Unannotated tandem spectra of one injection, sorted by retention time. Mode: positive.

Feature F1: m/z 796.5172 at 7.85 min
89.0614:35;125.1356:26;133.0795:45;177.1136:49;
221.1427:37;265.1625:36;331.7021:30;485.3194:25;
792.5524:182;793.4922:25;793.5577:91;794.0452:148;
794.5385:133;796.5161:999

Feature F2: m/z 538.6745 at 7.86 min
89.0615:59;123.0685:18;133.0822:41;144.0760:34;
166.0903:33;177.1113:26;177.1340:28;188.1020:61;
210.1278:22;336.2560:18;393.2172:22;505.3326:22;
537.0157:49;538.6732:999

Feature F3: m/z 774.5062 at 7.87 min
89.0588:27;133.0871:57;177.1128:48;200.0887:13;
221.1339:14;222.1402:13;230.1496:12;309.2149:12;
763.4998:21;764.0259:20;772.0193:88;772.4762:20;
772.5260:53;774.5035:999

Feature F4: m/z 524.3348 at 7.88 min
85.1001:68;89.0573:65;166.0880:52;177.1150:43;
232.1331:66;235.7939:46;243.1155:59;265.8304:45;
289.1797:40;309.2044:45;380.3023:43;485.3639:49;
486.3677:50;524.3300:999

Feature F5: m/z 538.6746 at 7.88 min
89.0595:42;117.0893:42;133.0856:44;173.1406:39;
177.0961:39;210.1197:48;229.0934:38;232.1338:38;
292.2261:49;331.1744:60;377.2405:36;485.2548:41;
537.0040:73;538.6726:999

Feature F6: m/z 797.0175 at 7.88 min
102.0681:21;133.0894:58;144.0747:22;372.1955:22;
582.7319:25;785.5263:39;792.5620:37;793.5075:30;
793.5576:43;794.0410:59;794.5309:142;795.0405:44;
795.3205:23;797.0197:999

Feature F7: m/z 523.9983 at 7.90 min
89.0515:45;144.0780:49;166.0901:64;177.1146:36;
192.1002:45;199.0842:35;221.1222:45;254.1416:35;
407.7746:37;433.2360:35;481.2753:45;485.3625:81;
499.0473:39;523.9990:999

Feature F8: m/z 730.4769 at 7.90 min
87.0413:10;89.0576:14;133.0863:23;161.1161:10;
177.1104:15;221.1415:17;243.1514:16;265.1662:8;
385.3617:11;719.4778:19;719.9819:14;727.9976:105;
728.5049:68;730.4771:999

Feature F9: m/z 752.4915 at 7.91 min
89.0601:43;133.0874:18;177.1129:34;199.1240:11;
221.1380:14;265.1629:21;385.3649:10;708.4600:11;
741.5033:14;748.5328:35;749.5352:31;750.0158:92;
750.5134:61;752.4888:999

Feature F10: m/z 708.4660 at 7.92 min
85.1019:9;89.0596:11;124.0814:8;133.0869:32;
177.1115:25;221.1363:20;243.1549:16;697.4781:11;
697.9777:8;704.5113:14;705.4907:28;705.9836:91;
706.4893:76;708.4636:999

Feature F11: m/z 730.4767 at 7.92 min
89.0626:11;133.0859:20;177.1074:11;178.1172:9;
221.1376:16;243.1485:10;265.1642:12;421.2488:11;
719.5034:9;719.9824:12;720.4913:9;727.9999:72;
728.5026:59;730.4761:999

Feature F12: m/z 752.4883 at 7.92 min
85.1009:14;166.0925:12;177.1123:15;199.1288:13;
221.1365:29;243.1516:17;686.4645:14;742.0036:17;
748.5203:49;749.4786:28;749.5297:40;750.0132:111;
750.5163:85;752.4904:999

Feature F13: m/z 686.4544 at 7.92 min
89.0599:62;117.0954:24;124.0819:21;133.0877:51;
177.1112:53;199.1263:36;222.1438:17;243.1521:21;
254.1487:18;287.6818:27;675.4751:24;683.9669:53;
684.4744:62;686.4518:999

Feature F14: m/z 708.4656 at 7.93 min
89.0598:24;133.0865:18;177.1110:24;221.1371:16;
243.1489:8;265.1637:7;298.1710:10;697.4570:9;
704.4968:11;705.4393:9;705.5016:19;705.9859:89;
706.4897:55;708.4632:999

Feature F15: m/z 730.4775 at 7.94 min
89.0648:13;133.0847:34;166.0950:11;177.1141:26;
188.1029:22;199.1255:18;221.1344:19;341.3397:10;
461.7782:11;719.4826:16;727.9974:79;728.5015:84;
728.5696:13;730.4786:999

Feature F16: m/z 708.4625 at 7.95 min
117.0897:9;133.0861:31;177.1105:17;210.1183:9;
221.1339:15;265.1726:14;320.6830:9;697.4719:20;
697.9702:15;704.4980:29;705.5019:26;705.9893:50;
706.4839:51;708.4640:999

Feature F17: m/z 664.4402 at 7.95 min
89.0586:23;118.0955:10;124.0805:14;133.0864:35;
177.1119:15;221.1362:16;254.1410:12;265.1583:11;
653.9431:15;660.4744:12;661.4686:31;661.9556:48;
662.4518:41;664.4362:999

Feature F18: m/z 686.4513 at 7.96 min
89.0583:28;127.1481:9;133.0806:12;146.0937:8;
177.1099:9;199.1282:18;221.1341:11;309.1894:8;
385.3675:12;675.4612:9;675.9591:23;683.9695:36;
684.4749:64;686.4509:999

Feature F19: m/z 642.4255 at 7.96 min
89.0595:15;133.0844:37;177.1129:22;199.1253:17;
221.1359:22;243.1489:16;265.1603:12;327.2036:9;
385.3721:12;516.3027:9;631.9502:16;639.9485:33;
640.4521:30;642.4242:999

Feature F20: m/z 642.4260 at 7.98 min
85.1014:7;89.0586:25;133.0868:40;155.1011:18;
177.1111:35;199.1223:14;221.1370:11;265.1642:8;
341.3430:7;631.4256:11;631.9417:8;639.9466:54;
640.4452:43;642.4236:999

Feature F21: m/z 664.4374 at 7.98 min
89.0606:17;133.0847:25;175.0938:10;177.1114:12;
210.1174:8;221.1393:15;243.1101:7;253.2921:9;
538.8414:7;635.3656:7;653.4413:15;661.9593:46;
662.4590:35;664.4361:999

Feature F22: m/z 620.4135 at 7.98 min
221.1390:45;245.9345:38;247.9325:66;269.9337:42;
289.9440:43;331.9532:69;393.9680:57;413.9823:56;
475.9905:63;477.9819:50;540.0062:177;558.0152:85;
618.4319:48;620.4109:999

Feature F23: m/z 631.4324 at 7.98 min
133.0871:999;177.1115:274;188.1054:343;232.1290:549;
254.1437:296;276.1541:566;299.0627:412;336.7584:373;
355.0757:454;371.0987:334;373.1040:296;628.4056:326;
629.3986:459;631.4310:493

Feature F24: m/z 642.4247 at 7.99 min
89.0613:14;133.0854:21;177.1135:26;219.1220:5;
221.1387:19;283.1775:7;309.1912:7;631.4327:12;
631.9324:10;632.4377:10;639.0784:5;639.9528:47;
640.4493:56;642.4259:999

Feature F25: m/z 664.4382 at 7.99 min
89.0595:16;133.0847:18;166.0894:17;168.0986:8;
177.1111:34;199.1217:13;221.1394:22;243.1545:10;
631.4396:10;653.4382:12;661.4789:10;661.9533:69;
662.4599:55;664.4390:999

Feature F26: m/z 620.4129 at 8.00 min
89.0605:19;133.0867:25;177.1114:46;245.9360:17;
287.9477:15;331.9519:16;455.9901:19;477.9880:28;
540.0063:49;558.0176:21;609.9158:15;617.9346:52;
618.4382:27;620.4112:999

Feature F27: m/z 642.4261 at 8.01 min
89.0596:24;133.0868:19;155.0971:10;177.1115:13;
221.1338:12;254.1413:10;333.1894:8;344.2890:8;
584.9469:8;639.4297:10;639.9374:36;639.9958:7;
640.4425:17;642.4254:999

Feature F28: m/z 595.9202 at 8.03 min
89.0596:999;133.0874:918;177.1090:324;178.1241:250;
221.1387:513;243.1543:628;254.1432:391;297.3149:344;
455.3304:236;572.8312:250;587.4099:419;587.9111:432;
588.4089:364;595.9268:938

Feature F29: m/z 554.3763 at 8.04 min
89.0618:32;127.1510:19;133.0850:57;155.1003:47;
177.1091:34;221.1372:59;243.1515:19;341.3452:19;
364.7273:19;543.3774:28;543.8816:19;551.8853:30;
552.3893:26;554.3712:999

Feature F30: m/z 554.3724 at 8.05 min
89.0632:30;102.0680:14;124.0825:9;133.0847:27;
177.1127:32;188.0994:13;199.1263:21;206.7652:9;
308.9852:11;417.2424:17;543.3864:10;551.8854:18;
552.4037:22;554.3723:999

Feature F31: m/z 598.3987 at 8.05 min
90.0641:10;124.0812:11;133.0841:19;141.1621:9;
177.1129:25;254.1414:14;380.2862:9;385.3711:10;
587.4083:9;587.9005:12;588.4374:9;595.9191:37;
596.4161:17;598.3977:999

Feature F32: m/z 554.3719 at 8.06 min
80.0559:8;89.0604:14;133.0868:18;166.0917:9;
177.1138:18;221.1402:11;276.1548:12;402.8012:8;
417.7398:9;543.3732:18;543.8748:12;551.8986:20;
552.3917:10;554.3713:999

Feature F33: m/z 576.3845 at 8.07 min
87.0449:10;89.0612:26;133.0847:39;155.0979:9;
177.1125:10;199.1263:10;243.1543:9;287.1530:8;
303.2466:10;565.3997:25;565.9105:16;573.9186:26;
574.4061:15;576.3843:999

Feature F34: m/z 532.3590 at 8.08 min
80.0548:19;89.0610:35;133.0854:27;155.1084:13;
177.1088:29;188.1026:12;221.1377:11;254.1466:16;
304.2584:11;521.3742:21;521.8751:13;529.8687:13;
530.4183:12;532.3580:999

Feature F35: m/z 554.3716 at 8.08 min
89.0598:25;133.0885:19;177.1066:11;232.1324:11;
243.1572:11;276.1523:14;298.3102:9;314.2459:9;
410.8444:10;543.3862:11;543.9030:13;551.8809:14;
552.3854:21;554.3708:999

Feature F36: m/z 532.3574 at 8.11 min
102.0618:15;117.0694:13;127.1524:12;133.0903:31;
135.1030:11;142.0957:11;165.0518:11;177.1132:25;
185.8858:11;212.9350:12;221.1388:12;333.1911:12;
530.4161:22;532.3596:999

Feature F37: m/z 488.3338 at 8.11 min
89.0594:29;114.1371:17;124.0834:30;133.0874:28;
144.0740:14;155.0996:16;177.1132:31;178.1160:14;
221.1423:15;222.1426:13;240.1515:17;276.1413:19;
380.2751:15;488.3307:999

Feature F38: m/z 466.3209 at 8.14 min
89.0622:34;133.0860:101;155.0799:34;155.0994:43;
177.1151:46;182.9393:46;243.2198:43;284.7928:29;
343.9268:29;363.2192:30;448.8837:30;463.3623:39;
464.7572:30;466.3193:999

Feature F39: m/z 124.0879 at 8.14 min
83.0586:77;84.0472:45;124.0873:999

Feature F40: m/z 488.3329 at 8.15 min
85.0999:13;89.0598:24;124.0795:13;126.9799:15;
133.0829:21;166.0885:40;177.1103:29;188.0988:19;
210.1127:16;351.2030:41;362.2181:14;445.3561:15;
485.8268:17;488.3321:999

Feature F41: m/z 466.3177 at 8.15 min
97.1028:53;115.0728:41;125.1330:70;133.0830:45;
135.9675:47;136.1179:49;155.0992:73;177.1112:58;
237.1286:40;307.8911:41;351.8464:40;369.1582:40;
447.0179:41;466.3183:999

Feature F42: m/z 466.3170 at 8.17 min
89.0607:109;91.0548:61;113.1379:54;123.0428:59;
133.0829:63;177.1143:279;284.8152:75;306.9990:54;
310.3113:61;329.1012:57;340.2079:61;421.6736:52;
464.1731:54;466.3209:999

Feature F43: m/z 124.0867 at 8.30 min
123.0915:117;124.0409:36;124.0863:999

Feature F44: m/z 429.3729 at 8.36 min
95.0873:77;109.1076:104;121.1017:77;135.1171:71;
144.0768:119;185.1329:71;211.1440:122;215.1443:80;
271.2133:83;411.3718:130;427.0245:83;427.3049:119;
427.3479:181;429.3756:999

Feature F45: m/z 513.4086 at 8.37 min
82.9452:41;133.9911:41;172.0005:45;274.8797:45;
344.0279:53;398.9050:60;404.9768:32;472.3322:45;
508.5140:39;510.3382:36;513.4140:999

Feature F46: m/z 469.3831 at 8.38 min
165.0918:49;180.0890:51;208.9086:41;235.0357:80;
329.1108:46;342.7971:41;362.8065:51;428.3844:44;
467.1856:116;467.2539:49;467.3691:56;469.3852:999

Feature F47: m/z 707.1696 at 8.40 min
172.1433:92;184.8629:86;184.8956:78;227.0375:73;
283.1123:86;310.1411:67;385.2821:92;448.1377:70;
547.6153:75;617.2457:67;620.3862:78;675.5229:75;
705.4605:75;707.1713:999

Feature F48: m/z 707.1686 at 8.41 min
138.9030:40;166.0864:35;212.8267:56;226.0471:40;
298.1594:51;301.0615:50;330.2277:41;356.0703:50;
391.0919:41;447.1371:36;489.2365:44;661.7444:37;
704.5292:55;707.1672:999

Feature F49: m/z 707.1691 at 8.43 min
165.0107:31;190.0526:38;223.0650:48;299.0618:55;
357.0670:106;371.1075:67;372.1078:42;385.7599:31;
447.1144:40;474.8017:31;675.6055:33;690.9080:33;
703.3983:31;707.1687:999

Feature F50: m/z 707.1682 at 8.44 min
81.0341:50;115.0854:75;165.0945:57;203.0509:64;
277.1019:55;299.0692:73;372.1104:82;403.1843:59;
508.8271:52;526.7326:57;569.9916:64;581.0352:52;
687.4810:68;707.1657:999

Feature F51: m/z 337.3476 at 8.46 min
81.0681:218;85.1049:267;87.0443:247;88.0769:485;
97.1010:336;114.0919:178;114.1052:237;137.0967:228;
184.8864:198;337.3445:999

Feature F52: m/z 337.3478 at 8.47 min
79.0530:187;83.0832:187;88.0762:658;95.0862:203;
111.0796:203;142.1232:187;163.1452:211;184.8870:195;
218.8662:195;267.2625:512;309.8940:187;319.3049:187;
335.1805:422;337.3480:999

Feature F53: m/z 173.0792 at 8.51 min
101.9365:42;144.9423:40;145.0500:42;173.0779:999

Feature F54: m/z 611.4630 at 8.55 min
133.1017:88;162.9119:136;184.8867:94;188.0995:130;
201.1222:104;228.1783:104;253.0704:126;277.9407:94;
279.1161:91;311.2823:84;423.3624:999;424.3651:402;
441.3014:123;442.6976:88

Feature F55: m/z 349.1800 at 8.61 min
105.1391:72;258.1022:48;263.2018:60;287.2690:84;
303.8154:54;309.2697:57;311.0732:51;316.1996:48;
335.3480:72;347.1551:57;347.1761:69;349.1804:999

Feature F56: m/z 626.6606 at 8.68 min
190.8998:319;212.9173:92;245.9409:101;246.9210:105;
247.9342:88;269.9380:84;290.9283:82;456.9919:82;
478.9809:90;540.0073:120;541.0147:185;623.0295:999;
624.0435:164;625.0428:90

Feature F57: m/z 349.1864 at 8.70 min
98.9851:56;163.0904:56;163.1129:39;189.1651:44;
349.1857:999

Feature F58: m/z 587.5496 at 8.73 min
114.0892:72;173.0555:59;190.9023:121;248.8558:46;
286.0823:54;288.1074:59;324.9709:62;331.9494:70;
422.9329:49;485.7213:70;553.4214:54;585.4886:72;
586.0357:52;587.5517:999

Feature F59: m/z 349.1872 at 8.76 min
131.0901:53;207.1441:60;211.1507:53;229.1916:81;
306.9350:50;335.2548:48;349.1823:999

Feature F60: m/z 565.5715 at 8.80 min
101.0671:19;158.9692:17;264.2684:17;281.2969:116;
282.2803:426;283.2816:90;299.3072:101;309.3226:67;
310.3112:486;311.3185:113;327.3366:89;520.4940:17;
546.5018:19;565.5648:999

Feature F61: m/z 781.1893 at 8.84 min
217.1053:62;281.0525:37;284.8151:97;355.0667:43;
359.0241:52;360.0265:77;361.0315:53;374.0798:39;
429.0995:60;505.3511:46;568.8011:47;738.8675:47;
767.0946:54;781.1923:999

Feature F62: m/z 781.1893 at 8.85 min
225.0446:66;226.0652:66;242.1151:62;277.1378:71;
281.0559:59;298.0912:66;299.0807:119;342.0200:64;
357.0674:84;371.1030:78;441.2955:66;452.7226:68;
635.4855:55;781.1838:999

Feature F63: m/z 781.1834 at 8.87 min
223.0546:78;225.0446:64;226.9485:47;270.0083:50;
299.0611:76;300.0606:101;357.0642:66;373.0995:64;
568.8701:64;614.0347:54;777.5964:52;778.5277:60;
779.2558:66;781.1874:999

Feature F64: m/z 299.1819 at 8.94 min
83.0514:56;85.1035:59;182.1163:68;184.8915:127;
206.9177:94;208.0915:68;253.1767:62;283.1696:82;
297.1742:65;299.1821:999

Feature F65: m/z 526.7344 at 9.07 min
95.0486:67;135.0070:50;173.0805:46;190.9020:999;
191.8985:118;192.9052:107;208.9123:332;213.1633:67;
314.2752:55;349.0827:53;359.8171:55;394.9996:63;
461.8036:57;499.1342:59

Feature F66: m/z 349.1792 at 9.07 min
85.1009:999;90.9774:593;347.3529:656

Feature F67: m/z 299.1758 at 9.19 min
79.0522:697;132.9874:848;133.0826:605;184.8839:999;
185.0803:726;199.1465:666;201.0995:939;233.8965:666;
239.1541:605;245.1552:697;253.1341:848;256.2617:575;
282.2812:848;297.1711:515

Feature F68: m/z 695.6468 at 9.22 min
187.0439:69;190.9015:999;191.9050:216;208.9158:167;
258.8847:81;282.1169:69;302.9523:101;358.8135:164;
359.2182:78;362.8889:124;467.3218:72;531.0415:72;
692.4758:101;693.8054:81

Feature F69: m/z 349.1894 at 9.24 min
113.0653:209;238.8866:187;278.9543:230;279.1646:274;
290.9703:220;291.1872:241;300.8803:176;304.2530:198;
315.1039:209;329.3573:209;333.2078:241;333.2999:198;
347.1349:198;347.1675:999

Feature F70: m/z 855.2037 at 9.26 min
166.0829:67;209.0815:72;225.0467:87;241.0744:62;
266.9974:62;299.0618:72;299.0853:95;356.0713:72;
358.7610:75;371.0930:65;373.1038:117;431.0889:82;
445.1017:62;855.2065:999

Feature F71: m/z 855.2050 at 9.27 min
147.0631:57;191.9019:47;208.9028:42;223.0670:47;
225.0477:55;299.0604:52;356.0604:70;356.8253:49;
372.1070:89;424.3186:47;447.1248:50;531.8781:47;
853.1169:50;855.2070:999

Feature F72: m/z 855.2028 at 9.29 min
281.0503:114;297.0870:228;299.0270:196;299.0766:123;
301.0694:141;346.9749:141;359.0150:114;371.1087:141;
373.1001:150;424.8135:123;458.7106:123;476.7956:114;
522.9260:141;855.2089:999

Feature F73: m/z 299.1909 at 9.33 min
128.1068:642;155.1802:404;177.1141:452;187.0145:500;
224.0711:523;225.0371:500;229.1235:428;252.8301:404;
254.1806:428;258.8873:999;295.9803:523

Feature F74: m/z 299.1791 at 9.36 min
89.0629:53;175.0347:45;179.1824:45;184.0921:35;
202.8640:35;203.1418:39;217.8660:31;238.8987:35;
280.2195:51;283.1792:39;299.1810:999

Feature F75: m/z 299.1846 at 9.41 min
84.0824:53;115.9636:49;133.0790:67;173.0809:46;
195.1430:91;253.2057:42;256.1404:53;282.2465:46;
299.1851:999

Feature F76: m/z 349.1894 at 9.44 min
165.1568:666;166.0746:757;173.0680:696;177.0124:484;
181.0806:999;181.8725:545;232.0188:636;245.0342:484;
264.8945:575;304.1621:636;347.1280:575;347.1659:757

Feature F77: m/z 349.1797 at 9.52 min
113.0686:320;120.9858:320;167.0699:269;208.0776:205;
254.8975:205;264.1455:243;275.1097:218;303.1584:282;
333.2068:231;347.1891:999;347.3429:256

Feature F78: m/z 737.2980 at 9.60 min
147.0905:75;215.0879:66;300.0910:64;300.9854:61;
305.1557:61;363.2322:90;457.2547:127;463.2160:75;
566.3206:64;569.3815:999;570.3871:721;571.3909:115;
708.0396:80;734.7463:61

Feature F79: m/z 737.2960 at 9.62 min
174.0784:115;217.1266:68;235.0513:62;284.9931:87;
399.1982:65;402.0113:78;457.2598:93;569.3799:999;
570.3934:400;573.9254:81;601.4142:65;639.0495:71;
661.9630:68;688.3597:78

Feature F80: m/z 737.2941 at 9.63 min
112.0066:84;184.8880:69;190.9102:72;256.0783:61;
261.0683:59;261.1325:120;303.0984:74;407.0034:87;
527.0516:61;531.4969:59;569.3824:999;570.3870:314;
573.0266:95;594.9429:64

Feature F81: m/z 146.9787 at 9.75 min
121.9670:53;123.9630:999;125.9686:50;129.0696:80;
135.0314:98;146.9793:127

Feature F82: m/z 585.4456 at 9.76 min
90.9782:52;190.9068:46;192.9013:50;208.9115:74;
216.9182:50;248.8598:227;268.8858:56;369.8045:46;
407.2046:80;458.8329:50;529.4437:60;583.5084:50;
583.8906:54;585.4487:999

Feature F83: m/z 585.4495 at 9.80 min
80.9457:50;164.0810:27;190.9032:29;236.9820:30;
248.8636:41;250.8576:30;265.1078:29;269.0897:30;
326.9749:30;358.9154:25;413.0628:27;583.2706:27;
583.4482:25;585.4492:999

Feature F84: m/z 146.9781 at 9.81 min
123.9640:999;133.9659:60;146.9798:235

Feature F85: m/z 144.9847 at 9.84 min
115.9611:24;117.9578:21;121.9656:999;122.9666:36;
123.9684:21;123.9800:24;131.9629:155;133.9452:26;
144.9828:286

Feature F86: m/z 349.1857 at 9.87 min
80.9443:36;170.0836:38;184.8888:49;281.1019:55;
283.0120:47;347.1733:118;349.1843:999

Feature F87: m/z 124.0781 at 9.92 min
83.0583:999;84.0818:489;115.9636:489;122.0247:555

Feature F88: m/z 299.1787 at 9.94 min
129.0564:46;162.9988:48;177.1140:62;258.9929:46;
271.1115:57;283.1805:105;299.1825:999

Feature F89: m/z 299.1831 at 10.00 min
82.9474:53;90.9794:51;107.9675:58;129.9856:162;
133.0842:79;153.9814:71;184.8940:48;232.0915:46;
253.1864:142;254.1729:63;280.2239:48;283.1675:51;
297.2161:46;299.1819:999

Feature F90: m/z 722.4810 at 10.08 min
383.1501:29;439.2025:81;495.2679:120;496.2665:36;
551.3293:105;552.3273:34;607.3907:63;609.3998:34;
663.4535:145;664.4522:43;665.4704:35;685.4368:999;
686.4406:302;687.4393:38

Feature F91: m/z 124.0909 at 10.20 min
122.0197:999

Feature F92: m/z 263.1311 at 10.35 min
115.9667:68;128.0643:71;193.9901:59;220.8807:59;
228.8915:68;233.8984:48;234.1599:62;243.8832:45;
259.8738:51;260.0700:51;261.1328:999

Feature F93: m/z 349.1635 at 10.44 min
131.0737:493;179.1875:395;199.1064:247;263.1664:308;
281.0085:432;292.1368:358;347.1274:222;347.1778:999

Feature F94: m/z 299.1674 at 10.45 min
133.0885:369;183.0899:357;184.8907:297;216.9934:214;
241.0914:345;241.1634:262;253.1808:999;260.1830:238;
265.0885:333;276.9393:238
